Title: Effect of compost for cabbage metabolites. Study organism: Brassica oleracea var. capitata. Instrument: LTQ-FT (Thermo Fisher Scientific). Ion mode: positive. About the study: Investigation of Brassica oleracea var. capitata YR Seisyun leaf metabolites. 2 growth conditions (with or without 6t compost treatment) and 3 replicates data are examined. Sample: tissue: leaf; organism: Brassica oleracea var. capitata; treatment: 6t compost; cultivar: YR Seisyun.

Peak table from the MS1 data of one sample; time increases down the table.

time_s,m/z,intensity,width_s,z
544,441.066,1.2e4,18,-
544,405.196,7.7e3,80,-
546,294.264,8.9e3,18,-
546,377.068,8.5e3,26,-
548,551.351,1.9e4,53,-
548,382.029,1.3e4,32,-
548,171.076,1.1e4,18,-
552,379.038,3.7e4,70,-
552,381.035,1.7e4,21,-
552,810.453,7.1e3,42,-
555,171.076,2.0e4,18,-
555,224.185,1.2e4,53,-
555,188.019,9.0e3,11,-
555,308.000,7.8e3,13,-
557,259.092,1.0e4,11,-
559,198.185,1.1e4,11,-
561,195.087,1.4e4,26,-
561,324.207,9.2e3,13,-
563,391.284,1.1e4,30,-
565,224.185,1.2e4,24,-
565,812.419,1.0e4,61,-
565,380.036,9.3e3,18,-
568,294.263,1.2e4,30,-
568,308.000,7.7e3,11,-
570,381.035,1.5e4,13,-
572,382.029,8.7e3,11,-
576,470.356,1.1e4,33,-
578,381.035,1.5e4,26,-
578,223.532,8.0e3,24,-
581,236.184,2.8e4,41,-
587,195.087,7.4e3,20,-
589,811.376,1.3e4,85,2
591,1123.677,1.6e4,25,-
591,224.185,1.3e4,20,-
591,324.207,1.1e4,31,-
594,1146.752,1.5e4,49,1
594,1118.645,8.3e3,41,-
596,469.353,3.0e4,66,1
596,391.284,1.0e4,60,-
598,294.264,9.2e3,67,-
600,1495.761,2.5e4,12,-
600,223.530,2.3e4,11,-
600,1124.679,1.5e4,11,-
600,207.159,1.1e4,35,-
602,1140.657,1.1e4,7,-
602,1119.650,1.0e4,32,-
604,249.206,1.7e4,53,-
604,198.185,1.0e4,47,-
606,188.019,1.1e4,34,-
610,195.087,8.0e3,14,-
612,210.060,4.5e4,14,1
612,409.019,2.7e4,7,-
612,230.990,2.2e4,14,-
612,786.141,1.2e4,7,-
612,223.532,8.3e3,53,-
614,210.058,3.4e4,17,-
614,906.428,2.5e4,16,1
614,402.083,1.9e4,16,-
614,631.007,1.8e4,9,-
614,599.057,1.6e4,9,-
614,171.076,1.6e4,30,-
616,437.960,1.2e4,11,-
616,437.968,1.2e4,18,-
616,193.034,9.9e3,16,-
618,407.030,9.0e3,9,-
618,329.006,7.6e3,13,-
620,906.929,1.9e4,19,2
620,382.029,1.3e4,53,-
625,249.206,1.7e4,20,-
625,308.091,1.2e4,28,-
627,540.612,3.0e4,92,-
627,609.302,1.5e4,116,-
627,308.000,1.1e4,59,-
633,236.184,2.9e4,20,-
633,382.028,9.5e3,9,-
636,470.356,1.7e4,31,-
636,391.284,1.4e4,37,-
638,249.206,1.6e4,9,-
638,198.185,1.1e4,35,-
638,540.604,8.4e3,15,-
640,379.038,4.0e4,68,-
640,332.132,1.6e4,18,-
640,195.087,1.0e4,23,-
642,171.076,2.2e4,11,-
647,324.207,1.2e4,31,-
647,332.127,9.2e3,9,-
647,607.264,8.6e3,18,-
649,382.029,1.4e4,25,-
649,188.019,9.0e3,30,-
649,189.018,7.1e3,76,-
650,249.206,1.9e4,13,-
650,259.091,1.7e4,14,-
650,818.411,1.5e4,77,2
650,381.035,1.5e4,23,-
650,259.088,1.4e4,12,-
650,171.077,1.2e4,14,-
650,1124.678,1.0e4,47,-
652,308.000,9.9e3,40,-
652,171.074,7.7e3,19,-
654,188.019,9.3e3,30,-
658,236.184,3.1e4,33,-
658,224.185,1.2e4,24,-
658,195.087,9.4e3,26,-
658,189.015,8.9e3,76,-
661,266.232,3.4e4,74,-
661,610.295,9.2e3,24,-
663,470.356,1.7e4,20,-
665,309.997,8.3e3,82,-
667,551.351,1.8e4,96,-
667,308.090,9.0e3,18,-
667,391.283,7.9e3,21,-
669,308.269,7.0e3,13,-
671,641.270,8.6e3,30,-
674,307.081,2.3e4,17,2
674,541.281,1.1e4,43,-
674,308.091,1.1e4,17,-
674,812.420,8.6e3,69,-
674,810.954,7.6e3,17,-
676,613.159,4.8e4,19,1
676,249.206,1.8e4,32,-
676,307.077,1.5e4,13,-
676,308.081,7.6e3,9,-
678,380.036,8.5e3,59,-
680,198.185,1.2e4,32,-
682,1123.677,1.7e4,67,-
684,469.353,4.0e4,93,1
684,1146.752,1.8e4,82,1
684,171.076,1.1e4,17,-
684,405.197,1.0e4,91,-
686,378.039,2.1e4,22,-
686,294.264,9.5e3,58,-
689,236.184,2.9e4,26,-
689,324.207,1.3e4,26,-
689,391.284,1.3e4,35,-
689,613.211,7.1e3,26,-
693,379.038,3.7e4,47,-
693,381.035,1.7e4,45,-
693,382.028,1.5e4,18,-
695,224.185,1.3e4,18,-
699,755.062,1.6e4,21,-
699,182.081,1.2e4,32,-
702,380.300,2.0e4,9,-
702,810.457,7.1e3,19,2
704,263.142,2.8e4,8,-
704,132.102,2.3e4,13,-
704,235.183,1.5e4,35,-
704,380.042,8.4e3,18,-
706,382.029,1.5e4,24,-
706,223.531,1.5e4,20,-
706,304.634,1.4e4,39,-
706,188.019,1.2e4,58,-
706,810.937,1.0e4,71,-
706,189.018,7.7e3,62,-
708,380.300,2.3e4,6,-
708,173.130,2.1e4,9,-
708,223.108,1.1e4,16,-
710,236.184,2.8e4,26,-
710,1139.648,1.9e4,16,-
710,753.065,1.5e4,28,-
710,304.636,8.6e3,37,-
712,811.903,1.1e4,15,-
715,540.946,3.0e4,61,-
715,195.087,1.1e4,30,-
717,811.401,2.3e4,66,-
717,610.211,1.5e4,9,-
719,188.016,1.0e4,41,-
725,1495.776,4.6e4,13,-
725,132.101,4.3e4,10,-
725,379.038,3.1e4,8,-
725,223.534,2.8e4,8,-
725,132.101,2.3e4,13,-
725,818.412,2.2e4,20,-
726,223.528,1.8e4,19,-
729,1232.789,4.2e4,20,1
731,263.138,4.1e4,11,-
732,379.038,4.2e4,27,-
734,469.352,1.7e4,7,-
734,249.206,1.4e4,14,-
736,205.082,2.6e4,12,-
736,378.039,2.6e4,16,-
738,664.229,2.0e4,10,-
738,297.039,1.8e4,8,-
738,381.035,1.4e4,14,-
738,195.087,1.1e4,12,-
739,612.207,3.0e4,38,-
739,188.019,1.6e4,9,-
742,236.184,3.2e4,20,-
742,266.232,2.5e4,16,-
742,1123.675,2.0e4,16,-
745,1139.650,1.7e4,91,-
745,470.356,1.5e4,9,-
745,611.214,1.0e4,23,-
746,164.074,2.3e4,6,-
750,164.074,4.3e4,7,-
750,380.300,2.7e4,7,-
750,1140.653,1.5e4,38,-
750,324.207,8.8e3,29,-
752,173.129,4.3e4,8,-
752,132.102,3.7e4,12,-
752,1232.790,3.6e4,12,-
